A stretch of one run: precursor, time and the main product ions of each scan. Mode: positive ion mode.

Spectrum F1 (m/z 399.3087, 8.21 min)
<peaks>
283.2628 ... 3
311.2946 ... 19
312.2955 ... 6
319.1917 ... 3
343.2250 ... 7
399.3076 ... 100
</peaks>

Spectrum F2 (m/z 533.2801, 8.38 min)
<peaks>
200.9493 ... 3
361.2310 ... 4
531.2636 ... 30
531.3655 ... 13
533.2799 ... 100
</peaks>

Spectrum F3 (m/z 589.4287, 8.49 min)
<peaks>
195.0994 ... 4
519.2605 ... 11
587.5467 ... 43
589.4272 ... 100
</peaks>

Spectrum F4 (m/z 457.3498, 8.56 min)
<peaks>
95.0853 ... 3
343.2216 ... 11
457.3504 ... 100
</peaks>

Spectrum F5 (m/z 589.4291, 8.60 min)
<peaks>
519.2626 ... 5
587.5458 ... 85
589.4287 ... 100
</peaks>

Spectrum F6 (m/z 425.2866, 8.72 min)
<peaks>
159.1165 ... 5
311.2963 ... 6
425.2855 ... 100
</peaks>

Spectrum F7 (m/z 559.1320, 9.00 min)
<peaks>
281.0538 ... 3
301.0612 ... 6
557.3776 ... 4
559.1329 ... 100
</peaks>

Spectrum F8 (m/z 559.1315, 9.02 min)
<peaks>
80.9453 ... 3
559.1298 ... 100
</peaks>

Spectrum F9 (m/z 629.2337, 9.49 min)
<peaks>
197.0807 ... 4
331.1039 ... 100
332.1094 ... 23
343.1035 ... 37
344.0982 ... 5
629.2333 ... 7
</peaks>

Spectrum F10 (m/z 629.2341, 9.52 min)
<peaks>
175.1498 ... 5
179.0670 ... 6
179.1036 ... 5
181.0819 ... 12
184.8890 ... 5
209.0750 ... 7
331.1045 ... 100
332.1007 ... 15
343.0999 ... 35
344.1052 ... 9
626.4211 ... 5
629.2396 ... 5
</peaks>

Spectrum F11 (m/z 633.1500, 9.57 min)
<peaks>
223.0661 ... 5
267.0078 ... 2
281.0497 ... 2
283.0465 ... 2
283.2685 ... 2
287.0040 ... 2
311.2947 ... 2
329.2472 ... 1
355.0731 ... 3
356.0680 ... 3
357.0691 ... 5
359.0251 ... 2
361.0259 ... 2
431.0789 ... 2
543.4377 ... 1
631.3982 ... 2
631.4419 ... 2
631.5084 ... 3
633.1514 ... 100
</peaks>

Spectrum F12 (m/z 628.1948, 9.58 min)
<peaks>
73.0475 ... 8
149.0443 ... 9
223.0637 ... 22
224.0617 ... 18
225.0409 ... 20
267.0016 ... 9
267.9966 ... 13
281.0513 ... 16
285.0104 ... 34
286.0101 ... 8
297.0826 ... 12
299.0627 ... 40
300.0636 ... 11
331.1048 ... 9
341.0170 ... 8
355.0689 ... 100
356.0737 ... 41
357.0690 ... 15
359.0305 ... 27
371.1024 ... 17
373.0933 ... 8
430.0962 ... 7
</peaks>

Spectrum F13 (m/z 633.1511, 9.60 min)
<peaks>
183.0608 ... 1
207.0366 ... 1
223.0649 ... 4
225.0636 ... 2
242.8467 ... 2
266.9981 ... 1
281.0482 ... 2
287.0066 ... 1
299.0577 ... 2
355.0693 ... 3
356.0688 ... 3
357.0686 ... 3
360.0261 ... 1
361.0266 ... 2
633.1492 ... 100
</peaks>

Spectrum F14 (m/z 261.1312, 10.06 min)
<peaks>
91.0558 ... 5
149.0592 ... 8
261.1303 ... 100
</peaks>

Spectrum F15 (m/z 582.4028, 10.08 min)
<peaks>
80.9475 ... 8
181.0869 ... 5
284.8166 ... 5
299.1404 ... 6
579.3628 ... 8
579.6629 ... 19
582.4031 ... 100
</peaks>

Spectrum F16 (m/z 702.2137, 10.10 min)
<peaks>
223.0619 ... 73
225.0477 ... 23
244.8464 ... 12
266.9990 ... 16
268.0029 ... 11
281.0505 ... 26
284.8172 ... 14
285.0103 ... 41
287.0095 ... 17
299.0635 ... 50
300.0630 ... 18
301.0608 ... 24
341.0174 ... 24
342.0204 ... 15
355.0697 ... 100
356.0720 ... 42
357.0699 ... 19
359.0295 ... 51
371.0967 ... 33
429.0915 ... 35
430.0906 ... 21
445.1195 ... 16
</peaks>

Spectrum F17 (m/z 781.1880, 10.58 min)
<peaks>
173.0781 ... 2
223.0634 ... 2
224.0708 ... 3
225.0577 ... 4
281.0539 ... 4
284.8144 ... 3
285.0121 ... 2
287.0068 ... 2
300.0731 ... 3
301.0540 ... 3
342.7754 ... 2
355.0718 ... 10
356.0699 ... 3
357.0659 ... 5
358.0735 ... 2
359.0230 ... 4
361.0292 ... 4
371.0988 ... 3
372.1030 ... 3
373.0985 ... 3
431.0910 ... 4
781.1865 ... 100
</peaks>

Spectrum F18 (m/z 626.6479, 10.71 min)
<peaks>
123.0392 ... 6
179.0676 ... 5
181.0829 ... 7
190.9006 ... 10
191.9004 ... 8
255.1171 ... 5
274.9322 ... 6
290.9352 ... 5
393.9665 ... 7
456.9949 ... 5
477.9953 ... 11
478.9858 ... 7
541.0043 ... 14
542.0129 ... 6
623.0356 ... 100
624.0331 ... 80
624.5750 ... 5
625.0312 ... 6
</peaks>

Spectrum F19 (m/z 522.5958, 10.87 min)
<peaks>
123.0409 ... 11
184.8920 ... 6
190.9018 ... 14
209.0770 ... 8
237.0706 ... 5
277.1376 ... 6
295.1104 ... 9
519.3643 ... 6
520.2696 ... 6
522.5999 ... 100
</peaks>

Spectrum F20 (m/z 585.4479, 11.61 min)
<peaks>
80.9469 ... 13
137.0573 ... 8
158.9614 ... 7
165.0504 ... 6
181.0839 ... 11
193.0841 ... 5
195.0981 ... 5
209.0779 ... 10
211.0931 ... 6
237.1121 ... 6
267.1227 ... 5
283.1167 ... 6
323.1504 ... 6
359.2187 ... 5
530.3744 ... 6
583.2687 ... 7
585.4479 ... 100
</peaks>

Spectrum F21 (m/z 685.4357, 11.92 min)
<peaks>
685.4351 ... 100
</peaks>

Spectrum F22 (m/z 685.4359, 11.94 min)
<peaks>
685.4359 ... 100
</peaks>

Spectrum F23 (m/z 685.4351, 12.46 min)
<peaks>
123.0382 ... 8
137.0570 ... 6
158.9628 ... 4
165.0500 ... 3
165.0897 ... 3
179.0667 ... 4
197.0770 ... 4
209.0791 ... 4
226.9520 ... 4
243.9398 ... 3
267.1232 ... 3
329.1526 ... 3
683.3498 ... 3
683.4240 ... 3
683.6279 ... 3
685.4367 ... 100
</peaks>

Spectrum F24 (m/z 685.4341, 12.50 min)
<peaks>
123.0414 ... 11
158.9640 ... 11
163.0713 ... 4
175.0324 ... 5
181.0798 ... 7
184.8869 ... 7
197.0787 ... 10
215.0672 ... 4
217.1008 ... 5
218.9214 ... 6
226.9518 ... 13
237.1091 ... 6
243.9411 ... 5
253.1081 ... 5
323.1447 ... 8
325.1688 ... 4
329.9789 ... 7
381.1946 ... 4
383.0093 ... 4
683.4253 ... 14
683.6290 ... 5
685.4368 ... 100
</peaks>

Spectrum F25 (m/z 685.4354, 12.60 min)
<peaks>
107.9653 ... 5
123.0420 ... 15
132.9852 ... 6
153.0515 ... 5
158.9643 ... 12
162.9972 ... 8
175.0317 ... 5
179.0710 ... 6
207.1027 ... 5
221.1191 ... 6
226.9516 ... 13
237.1118 ... 10
242.9294 ... 6
243.9406 ... 6
246.9995 ... 5
251.1210 ... 7
315.1890 ... 5
325.1522 ... 5
369.1831 ... 5
683.4326 ... 9
683.6331 ... 9
685.4379 ... 100
</peaks>

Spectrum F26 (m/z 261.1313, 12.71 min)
<peaks>
90.9749 ... 3
119.0837 ... 3
161.0932 ... 4
261.1308 ... 100
</peaks>

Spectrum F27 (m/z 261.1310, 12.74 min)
<peaks>
161.0943 ... 11
190.0931 ... 3
259.1105 ... 3
261.1298 ... 100
</peaks>

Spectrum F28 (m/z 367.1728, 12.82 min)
<peaks>
123.0420 ... 38
129.9879 ... 36
132.9847 ... 56
162.9970 ... 53
181.0882 ... 50
183.0670 ... 58
209.0775 ... 41
219.1381 ... 35
237.1105 ... 100
251.0917 ... 40
295.1573 ... 41
365.1581 ... 41
365.1935 ... 81
367.1686 ... 71
</peaks>

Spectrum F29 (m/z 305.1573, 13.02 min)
<peaks>
91.0529 ... 5
167.9929 ... 9
303.1436 ... 15
305.1567 ... 100
</peaks>

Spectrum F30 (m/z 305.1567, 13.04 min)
<peaks>
167.9950 ... 7
212.2345 ... 3
303.1411 ... 13
305.1577 ... 100
</peaks>

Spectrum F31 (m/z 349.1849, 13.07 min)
<peaks>
123.0421 ... 5
209.0796 ... 4
237.1129 ... 3
293.1404 ... 6
347.1676 ... 16
347.2032 ... 5
349.1831 ... 100
</peaks>

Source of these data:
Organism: Homo sapiens
Instrument: maXis
Preparation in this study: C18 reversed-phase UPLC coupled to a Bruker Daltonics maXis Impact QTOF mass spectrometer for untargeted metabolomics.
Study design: Untargeted metabolomics of human fecal and plasma samples, a subset of two larger datasets, matched between the two sample types.
This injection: method: C18 RP-UPLC, Bruker maXis Impact
Title: ONR Fecal match - ONR Plasma match
Keywords: human feces, human plasma
